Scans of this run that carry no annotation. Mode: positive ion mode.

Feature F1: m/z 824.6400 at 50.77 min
+, ≤ 10 %	682.6683, 681.6263, 625.6268, 639.5739
++, 10–30 %	184.9922
+++, 30–70 %	683.6295
++++, > 70 %	184.0040

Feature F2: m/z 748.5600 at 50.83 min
+, ≤ 10 %	605.6072, 364.2449, 608.2931, 184.9864
++, 10–30 %	183.9964, 606.6276
++++, > 70 %	607.5682

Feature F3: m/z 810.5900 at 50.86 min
+, ≤ 10 %	625.5476, 750.5735, 669.6903, 752.4923
++, 10–30 %	627.5555, 655.5823
++++, > 70 %	751.5444, 183.9903

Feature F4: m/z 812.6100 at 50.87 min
+, ≤ 10 %	794.7339, 185.0275, 628.5023
++, 10–30 %	752.5696, 753.5693
+++, 30–70 %	627.5771
++++, > 70 %	184.0246

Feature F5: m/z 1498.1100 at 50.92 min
++, 10–30 %	766.6459, 737.6487, 761.9739
+++, 30–70 %	735.6293, 734.5962, 777.7428, 762.8084, 764.7554
++++, > 70 %	763.6993, 736.6506

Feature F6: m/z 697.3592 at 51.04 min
++, 10–30 %	339.9636, 305.2721
++++, > 70 %	323.3087, 680.2733

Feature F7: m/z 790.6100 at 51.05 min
+, ≤ 10 %	186.0249, 649.5454
++, 10–30 %	185.0431, 605.5665
++++, > 70 %	184.0416

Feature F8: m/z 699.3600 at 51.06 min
+, ≤ 10 %	341.0384, 307.3815
++, 10–30 %	324.3232, 342.0825, 681.4396, 340.0461, 305.2818
+++, 30–70 %	323.3054, 325.2965
++++, > 70 %	682.3474

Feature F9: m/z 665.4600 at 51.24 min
+, ≤ 10 %	610.0570, 552.3568
++, 10–30 %	608.4646, 553.3530
++++, > 70 %	609.3989

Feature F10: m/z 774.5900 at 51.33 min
+, ≤ 10 %	184.9697, 385.2397, 632.6110
++, 10–30 %	633.6279, 390.2741, 731.5510
++++, > 70 %	184.0278

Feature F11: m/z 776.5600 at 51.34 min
+, ≤ 10 %	390.2828, 635.5746, 591.5754, 387.2790
++, 10–30 %	184.0335, 758.5823, 733.5521
+++, 30–70 %	385.2761
++++, > 70 %	392.2648

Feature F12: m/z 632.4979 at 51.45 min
++, 10–30 %	447.2821, 293.2429, 265.1841, 558.7313, 347.3048
+++, 30–70 %	615.4808, 577.4086, 559.4451, 614.7014
++++, > 70 %	503.2091

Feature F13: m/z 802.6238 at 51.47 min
+, ≤ 10 %	617.6567, 661.5376, 184.9423, 784.5970, 385.2612
++, 10–30 %	603.5870, 759.5788, 418.3096
++++, > 70 %	184.0244

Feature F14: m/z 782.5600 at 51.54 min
+, ≤ 10 %	365.2499, 364.2449, 764.6211, 418.3206, 419.3082
++, 10–30 %	627.6452, 599.5244
+++, 30–70 %	641.5958
++++, > 70 %	723.5055, 184.0161

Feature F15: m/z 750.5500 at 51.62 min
+, ≤ 10 %	365.2739, 184.0065
++, 10–30 %	609.5626, 361.2498, 359.2535
+++, 30–70 %	387.2601, 392.2611, 732.5403
++++, > 70 %	364.2393, 390.2616

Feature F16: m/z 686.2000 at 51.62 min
++, 10–30 %	91.0567
+++, 30–70 %	149.0437, 225.0413, 360.0265, 221.0826, 343.0132, 341.0151, 285.0071
++++, > 70 %	361.0230, 359.0259

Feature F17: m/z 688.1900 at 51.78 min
++, 10–30 %	359.0301, 149.0434, 221.0820, 344.0123
+++, 30–70 %	357.0648, 343.0130, 363.0206, 360.0257, 362.0233
++++, > 70 %	361.0231

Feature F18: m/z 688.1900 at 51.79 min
+, ≤ 10 %	358.1411, 355.0811
++, 10–30 %	430.1128, 357.0727, 343.0334, 429.1016, 359.0867
+++, 30–70 %	432.1208
++++, > 70 %	431.1162, 433.1066

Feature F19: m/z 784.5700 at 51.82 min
+, ≤ 10 %	601.5383, 184.9261, 629.5622
++, 10–30 %	724.5455, 643.5931
+++, 30–70 %	725.5520
++++, > 70 %	183.9933

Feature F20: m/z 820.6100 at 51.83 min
+, ≤ 10 %	762.6077, 635.6186, 777.6100, 549.5214, 552.3281, 184.9243, 760.8089
++, 10–30 %	761.5869
+++, 30–70 %	679.6778
++++, > 70 %	184.0048

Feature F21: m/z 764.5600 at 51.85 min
++, 10–30 %	185.0755, 186.0761
++++, > 70 %	184.0719

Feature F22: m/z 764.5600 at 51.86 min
+, ≤ 10 %	746.6489, 404.3196, 584.5817
++, 10–30 %	387.2884, 186.0138, 579.5722
+++, 30–70 %	378.2412, 185.0033
++++, > 70 %	184.0193, 623.5292

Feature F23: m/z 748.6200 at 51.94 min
+, ≤ 10 %	185.9930, 605.5657, 390.2643
++, 10–30 %	184.9921, 385.2478, 606.5903, 730.5334
+++, 30–70 %	364.2393
++++, > 70 %	184.0032, 607.5937

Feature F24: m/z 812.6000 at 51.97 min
+, ≤ 10 %	185.0175, 628.5705, 794.6951
++, 10–30 %	752.5621, 753.5515
++++, > 70 %	627.5812, 184.0065

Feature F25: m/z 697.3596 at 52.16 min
++, 10–30 %	340.0066, 305.3141, 641.5675, 679.7259
++++, > 70 %	323.2904, 680.3583

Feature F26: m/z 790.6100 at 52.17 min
+, ≤ 10 %	186.0069, 747.5441, 606.3150
++, 10–30 %	185.0099, 649.5585
++++, > 70 %	184.0218, 605.5831

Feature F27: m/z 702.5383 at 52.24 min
+, ≤ 10 %	392.2949
++, 10–30 %	339.2712, 684.5807
++++, > 70 %	364.2477

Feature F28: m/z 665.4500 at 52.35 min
+, ≤ 10 %	552.3660, 609.9985
++, 10–30 %	608.4611, 553.3486
++++, > 70 %	609.3951

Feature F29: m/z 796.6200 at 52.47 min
+, ≤ 10 %	184.8853
++, 10–30 %	737.5347, 736.5484
++++, > 70 %	655.5589, 183.9724

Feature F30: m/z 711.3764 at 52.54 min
+, ≤ 10 %	655.5215
++, 10–30 %	340.0121, 319.2812
++++, > 70 %	337.2990, 694.2981

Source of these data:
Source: Homo sapiens
Mass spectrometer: LTQ Orbitrap Velos
Preparation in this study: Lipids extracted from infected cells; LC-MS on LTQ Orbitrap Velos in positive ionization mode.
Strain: 2B4
Method: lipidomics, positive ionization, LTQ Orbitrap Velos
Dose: MOI 5
Treatment: icSARS-CoV infection
Time: 24 h post-infection
Material: cells
Title: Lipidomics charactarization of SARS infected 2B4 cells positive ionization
